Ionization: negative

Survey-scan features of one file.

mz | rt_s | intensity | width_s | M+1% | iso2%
534.095 | 137 | 1.4e2 | 3 | - | -
227.022 | 137 | 1.2e2 | 4 | - | -
1545.096 | 137 | 8.9e1 | 4 | - | -
194.013 | 137 | 8.5e1 | 4 | - | -
1143.103 | 137 | 7.6e1 | 3 | 88 | 32
1547.120 | 137 | 7.1e1 | 3 | - | -
879.955 | 137 | 6.1e1 | 4 | 88 | -
373.430 | 137 | 5.9e1 | 3 | - | -
260.018 | 137 | 5.8e1 | 4 | - | -
470.008 | 137 | 5.4e1 | 5 | - | -
259.010 | 138 | 5.9e2 | 4 | 10 | -
877.963 | 138 | 1.2e2 | 5 | - | -
895.973 | 138 | 1.1e2 | 4 | 89 | -
292.084 | 138 | 9.8e1 | 5 | - | -
376.050 | 138 | 8.6e1 | 7 | 22 | -
790.151 | 138 | 8.1e1 | 5 | - | -
1179.073 | 138 | 5.7e1 | 2 | - | -
842.060 | 138 | 5.1e1 | 4 | - | -
767.072 | 138 | 2.9e2 | 6 | 32 | -
769.053 | 139 | 3.4e2 | 5 | 28 | 22
799.004 | 139 | 3.3e2 | 5 | 81 | 44
1282.211 | 139 | 2.8e2 | 3 | - | -
718.047 | 139 | 2.1e2 | 6 | - | -
801.999 | 139 | 5.1e1 | 5 | - | -
1284.212 | 139 | 1.4e2 | 2 | - | -
803.006 | 139 | 5.1e1 | 6 | - | -
909.164 | 140 | 3.7e2 | 3 | 36 | -
248.850 | 140 | 7.5e1 | 5 | - | -
536.113 | 141 | 1.5e2 | 3 | - | -
470.963 | 141 | 1.5e2 | 5 | - | -
418.082 | 143 | 3.5e2 | 4 | - | -
137.008 | 143 | 5.7e1 | 43 | - | -
464.068 | 144 | 9.0e2 | 3 | 17 | 19
411.996 | 145 | 1.3e2 | 3 | - | -
224.053 | 145 | 1.2e2 | 4 | - | -
179.036 | 146 | 3.4e2 | 3 | - | -
208.061 | 146 | 1.6e2 | 3 | - | -
341.088 | 147 | 6.5e2 | 2 | - | -
303.072 | 148 | 1.9e2 | 3 | 19 | -
404.071 | 148 | 7.3e1 | 4 | - | -
401.988 | 148 | 5.1e1 | 3 | - | -
309.115 | 151 | 1.2e2 | 2 | - | -
450.054 | 151 | 1.9e2 | 3 | - | -
466.049 | 151 | 6.5e1 | 3 | - | -
432.002 | 152 | 7.1e1 | 3 | 24 | -
374.047 | 153 | 1.0e2 | 4 | - | -
164.073 | 153 | 6.9e1 | 4 | - | -
479.040 | 155 | 2.0e2 | 3 | 27 | -
463.041 | 155 | 1.9e2 | 4 | 21 | -
338.089 | 155 | 1.0e2 | 3 | - | -
422.027 | 155 | 7.2e1 | 3 | - | -
406.029 | 155 | 2.4e2 | 3 | - | -
477.025 | 155 | 1.7e2 | 4 | 28 | -
463.049 | 155 | 1.6e2 | 5 | 25 | -
684.058 | 160 | 2.2e2 | 2 | - | -
414.993 | 160 | 1.3e2 | 3 | - | -
631.147 | 160 | 6.5e1 | 2 | - | -
382.103 | 160 | 6.3e1 | 4 | - | -
152.012 | 160 | 5.5e1 | 3 | - | -
153.018 | 160 | 5.0e1 | 2 | - | -
588.035 | 160 | 9.6e1 | 3 | - | -
459.997 | 160 | 5.6e1 | 3 | 39 | -
374.056 | 161 | 2.9e2 | 3 | - | -
450.055 | 161 | 4.4e2 | 3 | 20 | -
466.049 | 161 | 2.0e2 | 3 | - | -
727.191 | 164 | 5.7e1 | 3 | - | -
138.054 | 166 | 7.6e1 | 4 | - | -
384.042 | 167 | 9.3e1 | 3 | - | -
138.058 | 167 | 5.6e1 | 5 | - | -
161.079 | 169 | 5.9e1 | 2 | - | -
480.084 | 172 | 7.5e2 | 3 | 15 | -
577.002 | 172 | 1.3e2 | 2 | - | -
414.088 | 172 | 8.4e1 | 2 | - | -
197.046 | 172 | 6.6e1 | 3 | - | -
359.100 | 172 | 4.8e1 | 3 | - | -
353.098 | 173 | 6.2e1 | 2 | - | -
385.115 | 175 | 5.2e1 | 3 | - | -
432.099 | 176 | 5.6e1 | 4 | - | -
727.186 | 178 | 2.8e2 | 3 | - | -
484.978 | 178 | 2.0e2 | 4 | - | -
826.035 | 178 | 1.5e2 | 2 | 31 | -
795.102 | 178 | 1.1e2 | 3 | - | -
811.077 | 178 | 6.0e1 | 3 | - | -
388.054 | 179 | 9.4e2 | 3 | 17 | 4
629.010 | 179 | 5.6e1 | 2 | - | -
421.049 | 188 | 1.3e3 | 3 | - | -
422.042 | 188 | 1.2e3 | 3 | 18 | 9
518.962 | 188 | 2.0e2 | 3 | - | -
372.045 | 188 | 6.5e1 | 16 | - | -
436.037 | 188 | 6.9e2 | 4 | 17 | 16
508.101 | 189 | 1.7e2 | 3 | - | -
508.093 | 189 | 1.1e2 | 4 | - | -
323.132 | 190 | 3.5e2 | 3 | 17 | -
161.082 | 193 | 1.3e2 | 4 | - | -
285.060 | 193 | 1.2e2 | 3 | - | -
371.097 | 193 | 7.5e1 | 6 | - | -
203.081 | 194 | 9.1e1 | 3 | - | -
137.012 | 195 | 6.5e1 | 8 | - | -
209.048 | 196 | 4.9e1 | 3 | - | -
388.067 | 198 | 7.0e1 | 4 | - | -
551.178 | 198 | 9.4e1 | 3 | 24 | -
165.055 | 201 | 5.1e1 | 3 | - | -
591.019 | 203 | 2.3e2 | 3 | - | -
494.099 | 203 | 2.0e3 | 3 | - | -
428.105 | 203 | 2.7e2 | 3 | 22 | 10
496.103 | 203 | 1.6e2 | 2 | - | -
985.220 | 203 | 1.1e2 | 2 | - | -
994.086 | 203 | 8.5e1 | 4 | - | -
962.142 | 203 | 6.8e1 | 3 | - | -
642.975 | 203 | 6.0e1 | 3 | - | -
545.017 | 203 | 4.7e1 | 4 | - | -
940.161 | 204 | 4.2e2 | 3 | - | -
451.053 | 204 | 2.0e2 | 3 | - | -
572.057 | 204 | 1.4e2 | 3 | - | -
942.164 | 204 | 1.3e2 | 3 | - | -
1442.129 | 204 | 9.2e1 | 3 | - | -
927.104 | 204 | 8.2e1 | 3 | - | -
860.214 | 204 | 8.0e1 | 3 | - | -
1444.120 | 204 | 6.3e1 | 3 | - | -
448.046 | 204 | 2.9e3 | 3 | - | -
447.685 | 204 | 5.6e2 | 2 | - | -
815.152 | 204 | 4.9e2 | 2 | 38 | -
895.113 | 204 | 3.6e2 | 3 | 43 | 30
948.023 | 204 | 3.6e2 | 3 | - | -
450.052 | 204 | 3.5e2 | 4 | - | -
447.551 | 204 | 2.8e2 | 2 | - | -
479.043 | 204 | 2.6e2 | 4 | 22 | -
917.091 | 204 | 1.4e2 | 3 | - | -
389.076 | 204 | 1.1e2 | 3 | - | -
950.026 | 204 | 1.0e2 | 3 | - | -
259.015 | 204 | 8.7e1 | 2 | - | -
248.847 | 204 | 7.7e1 | 3 | - | -
481.056 | 204 | 5.8e1 | 4 | - | -
463.048 | 205 | 1.3e2 | 3 | - | -
445.040 | 205 | 6.8e1 | 3 | - | -
545.968 | 205 | 2.0e2 | 4 | 27 | 19
451.049 | 206 | 2.5e2 | 3 | 18 | -
223.057 | 207 | 6.8e2 | 2 | 17 | -
385.114 | 207 | 2.6e2 | 3 | - | -
137.019 | 207 | 1.3e2 | 3 | - | -
531.039 | 207 | 5.4e1 | 2 | - | -
160.041 | 210 | 6.3e1 | 3 | - | -
267.085 | 210 | 5.9e1 | 2 | - | -
388.071 | 212 | 2.3e2 | 3 | - | -
446.114 | 213 | 8.7e1 | 3 | - | -
247.063 | 213 | 5.1e1 | 3 | - | -
755.201 | 214 | 8.7e1 | 3 | 51 | -
247.061 | 222 | 9.1e1 | 3 | - | -
508.095 | 222 | 1.1e2 | 3 | - | -
455.105 | 222 | 5.2e1 | 2 | - | -
351.120 | 223 | 8.2e1 | 3 | 26 | -
771.194 | 224 | 3.6e2 | 4 | 30 | 12
223.060 | 224 | 9.4e1 | 3 | - | -
385.113 | 224 | 7.7e1 | 3 | - | -
742.209 | 224 | 5.7e1 | 4 | - | -
501.117 | 224 | 5.0e1 | 4 | - | -
739.203 | 225 | 2.2e3 | 3 | 36 | 10
1133.305 | 225 | 1.3e2 | 4 | 50 | -
838.123 | 225 | 1.1e2 | 4 | 76 | 33
1085.303 | 225 | 8.5e1 | 2 | - | -
400.075 | 226 | 5.7e1 | 3 | - | -
435.065 | 228 | 8.8e2 | 4 | - | -
436.058 | 228 | 7.8e2 | 3 | 19 | -
450.053 | 228 | 7.6e2 | 3 | 22 | -
422.054 | 229 | 1.3e3 | 4 | 25 | 18
551.178 | 230 | 1.2e2 | 5 | 34 | -
811.299 | 230 | 6.4e1 | 3 | - | -
528.041 | 230 | 5.0e1 | 4 | - | -
386.110 | 230 | 1.8e3 | 4 | - | -
205.043 | 230 | 1.4e3 | 2 | - | -
223.055 | 230 | 1.3e3 | 2 | - | -
824.143 | 230 | 8.5e2 | 4 | 47 | 16
247.060 | 230 | 6.2e2 | 4 | - | -
771.230 | 230 | 5.7e2 | 2 | 35 | -
1210.266 | 230 | 5.2e2 | 3 | 94 | -
387.121 | 230 | 4.0e2 | 5 | - | -
871.159 | 230 | 3.9e2 | 3 | - | -
206.055 | 230 | 2.9e2 | 3 | - | -
325.092 | 230 | 2.2e2 | 4 | - | -
224.066 | 230 | 2.1e2 | 3 | 16 | -
873.155 | 230 | 2.0e2 | 3 | - | -
164.046 | 230 | 2.0e2 | 4 | - | -
795.192 | 230 | 1.2e2 | 3 | - | -
295.082 | 230 | 1.1e2 | 4 | - | -
870.156 | 230 | 9.7e1 | 3 | - | -
221.079 | 230 | 8.6e1 | 5 | - | -
179.068 | 230 | 7.1e1 | 3 | - | -
841.195 | 230 | 6.1e1 | 2 | - | -
116.929 | 230 | 5.6e1 | 8 | - | -
190.024 | 231 | 3.5e2 | 3 | 15 | -
265.071 | 231 | 2.4e2 | 3 | - | -
769.216 | 231 | 1.9e2 | 3 | 46 | -
501.083 | 231 | 1.1e2 | 5 | - | -
473.087 | 231 | 8.8e1 | 4 | - | -
427.101 | 231 | 7.7e1 | 3 | - | -
526.044 | 231 | 6.9e1 | 3 | - | -
530.034 | 231 | 4.1e2 | 5 | - | -
531.039 | 231 | 2.5e2 | 4 | - | -
485.042 | 231 | 6.0e1 | 2 | - | -
822.136 | 231 | 4.8e1 | 3 | - | -
